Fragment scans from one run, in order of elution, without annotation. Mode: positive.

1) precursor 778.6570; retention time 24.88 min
<mz_array>743.566 761.607 760.739 731.506</mz_array>
<intensity_array>1000 152 108 52</intensity_array>

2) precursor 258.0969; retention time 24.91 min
<mz_array>241.181 240.300 199.030 216.092 213.205 198.098 182.049 189.915 212.057 210.120 222.206 128.082 98.028 180.120</mz_array>
<intensity_array>1000 691 231 210 125 113 99 85 82 81 72 66 65 65</intensity_array>

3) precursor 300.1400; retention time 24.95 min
<mz_array>282.146 224.043 283.193 255.102 259.119 265.038 239.999 254.165 123.915 179.163 222.202 283.800 197.953 212.007</mz_array>
<intensity_array>1000 863 799 753 560 535 521 435 334 261 239 223 218 215</intensity_array>

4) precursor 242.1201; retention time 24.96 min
<mz_array>181.951 224.117 225.063 182.966 189.039 200.111 142.149 81.048 154.039 197.184 196.160 205.218</mz_array>
<intensity_array>1000 443 184 122 85 80 60 48 45 43 34 32</intensity_array>

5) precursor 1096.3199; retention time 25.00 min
<mz_array>1078.676 1035.978 1077.704 963.734 1036.941 1033.827 991.556 1051.888 1021.765 1009.101 1067.836 1065.129 1052.764 1055.167</mz_array>
<intensity_array>1000 723 705 252 184 177 167 163 159 146 125 122 120 118</intensity_array>

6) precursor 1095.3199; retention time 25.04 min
<mz_array>1077.915 1077.171 1035.924 1076.279 1034.909 1034.204 1050.754 1008.102 1078.857 965.022 963.740 1060.165 1006.971 1074.911</mz_array>
<intensity_array>1000 674 341 302 252 230 211 172 159 158 138 132 121 114</intensity_array>

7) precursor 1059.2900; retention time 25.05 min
<mz_array>149.045 221.085 225.043 355.070 281.052 356.069 299.062 357.068 283.048 223.081 301.060 343.015 341.016 300.061</mz_array>
<intensity_array>1000 722 672 636 595 520 487 482 447 446 426 419 381 375</intensity_array>

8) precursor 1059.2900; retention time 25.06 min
<mz_array>356.988 355.017 357.979 355.958 431.044 1041.812 429.996 283.015 432.069 506.073 280.921 282.028 429.019 998.919</mz_array>
<intensity_array>1000 822 624 599 501 400 389 367 358 287 270 264 264 254</intensity_array>

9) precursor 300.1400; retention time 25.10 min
<mz_array>283.079 240.180 264.046 282.326 105.109 168.060 161.153 155.019 242.146 122.834 162.964 266.258 216.206 255.090</mz_array>
<intensity_array>1000 286 250 219 105 100 91 87 79 69 65 65 64 50</intensity_array>

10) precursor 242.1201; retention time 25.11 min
<mz_array>181.989 224.094 183.015 225.165 123.072 98.075 184.154 207.243 142.045 165.052 214.253 206.227 184.914 169.136</mz_array>
<intensity_array>1000 306 188 126 65 59 51 42 40 40 40 37 34 33</intensity_array>

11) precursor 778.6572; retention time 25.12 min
<mz_array>237.043 221.048 239.059 253.038 255.054 271.049 209.012 227.023 225.006 243.016 373.256 106.065 165.895 173.997</mz_array>
<intensity_array>1000 634 545 473 236 217 166 134 123 117 89 83 78 74</intensity_array>

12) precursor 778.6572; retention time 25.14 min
<mz_array>743.538 761.533 760.574 731.513</mz_array>
<intensity_array>1000 166 84 65</intensity_array>

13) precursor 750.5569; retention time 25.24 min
<mz_array>750.564 732.559 733.536 715.517 692.318 687.516 690.612 663.285 714.552 731.696 703.600 676.432 662.453 720.535</mz_array>
<intensity_array>1000 438 319 253 200 129 117 107 100 100 99 75 72 52</intensity_array>

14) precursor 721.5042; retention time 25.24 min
<mz_array>397.274 469.197 595.333 371.164 123.042 372.166 343.054 197.079 605.370 357.147 549.310 137.056 422.682 95.086</mz_array>
<intensity_array>1000 475 417 353 308 264 262 236 210 183 160 145 140 128</intensity_array>

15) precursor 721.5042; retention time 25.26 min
<mz_array>703.548 397.176 595.311 702.535 661.393 704.582 685.474 591.110 662.438 454.442 636.397 663.394 594.397 385.150</mz_array>
<intensity_array>1000 962 661 611 535 336 273 184 137 124 121 119 100 85</intensity_array>

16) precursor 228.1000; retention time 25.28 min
<mz_array>167.923 210.085 210.995 170.030 186.914 169.037 192.196 182.038 185.902 110.030 193.045 127.996 187.947 125.052</mz_array>
<intensity_array>1000 950 752 743 588 521 459 337 301 199 190 171 171 160</intensity_array>

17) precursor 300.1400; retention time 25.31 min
<mz_array>282.186 283.126 168.075 240.115 242.151 126.069 227.040 186.092 264.108 194.174 155.137 207.866 143.118 290.868</mz_array>
<intensity_array>1000 750 361 359 254 186 109 102 100 87 84 71 41 41</intensity_array>

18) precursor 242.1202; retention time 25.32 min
<mz_array>181.953 224.146 182.982 196.195 225.154 206.170 214.025 98.080 169.171 200.006 200.971 150.070 128.098 109.105</mz_array>
<intensity_array>1000 595 297 132 131 117 98 77 71 61 52 51 51 50</intensity_array>

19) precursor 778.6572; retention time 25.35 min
<mz_array>237.043 239.058 221.048 253.038 271.049 255.053 225.006 209.011 171.120 454.115 767.329 442.501 191.853 241.167</mz_array>
<intensity_array>1000 834 752 577 256 227 225 161 137 119 102 94 93 92</intensity_array>

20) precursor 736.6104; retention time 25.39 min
<mz_array>194.997 210.992 179.001 437.359 197.012 213.007 357.150 229.002 131.874 429.789 401.470 473.443 658.629 418.318</mz_array>
<intensity_array>1000 704 684 496 356 307 296 277 232 207 200 200 197 193</intensity_array>

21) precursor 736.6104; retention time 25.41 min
<mz_array>701.518 719.465 718.496 700.835 736.611 721.169 720.343</mz_array>
<intensity_array>1000 664 196 140 79 59 41</intensity_array>

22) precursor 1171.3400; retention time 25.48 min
<mz_array>1152.737 1153.723 1110.822 1141.466 1135.118 919.364 1132.691 1038.665 896.758 1069.252 1129.698 415.094 727.769 1135.832</mz_array>
<intensity_array>1000 862 313 252 216 208 170 162 149 149 132 127 125 117</intensity_array>

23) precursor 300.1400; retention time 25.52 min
<mz_array>282.249 283.077 240.105 259.157 272.260 200.125 254.125 180.103 172.113 239.115 182.037 157.025 114.084 156.106</mz_array>
<intensity_array>1000 698 439 370 363 295 169 122 117 110 107 97 90 90</intensity_array>

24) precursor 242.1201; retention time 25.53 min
<mz_array>181.959 224.064 182.991 200.139 225.172 223.191 168.997 184.069 206.099 153.067 98.100</mz_array>
<intensity_array>1000 366 136 110 101 100 75 52 42 35 34</intensity_array>

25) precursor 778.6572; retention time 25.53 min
<mz_array>237.043 221.048 253.038 239.058 209.012 271.049 225.006 243.016 255.053 693.883 760.610 227.024 492.976 512.296</mz_array>
<intensity_array>1000 712 675 585 338 194 186 183 161 95 95 80 80 79</intensity_array>

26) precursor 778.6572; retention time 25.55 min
<mz_array>743.580 761.539 742.967 760.535 731.478</mz_array>
<intensity_array>1000 193 136 104 61</intensity_array>

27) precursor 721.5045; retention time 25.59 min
<mz_array>469.196 595.335 343.055 371.162 397.276 197.079 123.041 357.142 605.375 195.101 372.165 181.083 385.182 378.248</mz_array>
<intensity_array>1000 934 489 289 147 145 140 132 129 118 116 107 79 78</intensity_array>

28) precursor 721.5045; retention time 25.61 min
<mz_array>595.208 703.611 661.415 702.591 704.599 397.310 636.338 469.211 660.540 663.384 686.621 664.445 591.309 531.336</mz_array>
<intensity_array>1000 483 299 157 129 113 110 98 84 77 69 60 53 48</intensity_array>

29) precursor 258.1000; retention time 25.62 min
<mz_array>241.178 240.225 198.987 198.114 216.140 222.116 239.223 223.168 231.144 197.094 202.159 228.013 137.166 173.181</mz_array>
<intensity_array>1000 419 230 142 132 128 94 82 80 60 59 55 53 53</intensity_array>

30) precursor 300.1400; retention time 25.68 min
<mz_array>283.232 282.272 272.239 180.107 241.224 113.936 152.195 95.045 263.890 106.104 265.157 224.130 280.780 136.033</mz_array>
<intensity_array>1000 622 270 192 157 99 91 85 78 71 67 63 60 56</intensity_array>

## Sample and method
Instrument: LTQ Velos ETD
Study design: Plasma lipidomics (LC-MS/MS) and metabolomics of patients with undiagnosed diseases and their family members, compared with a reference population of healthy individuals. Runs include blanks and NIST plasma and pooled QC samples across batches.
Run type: blank
Method: LC-MS/MS lipidomics, positive mode
Project: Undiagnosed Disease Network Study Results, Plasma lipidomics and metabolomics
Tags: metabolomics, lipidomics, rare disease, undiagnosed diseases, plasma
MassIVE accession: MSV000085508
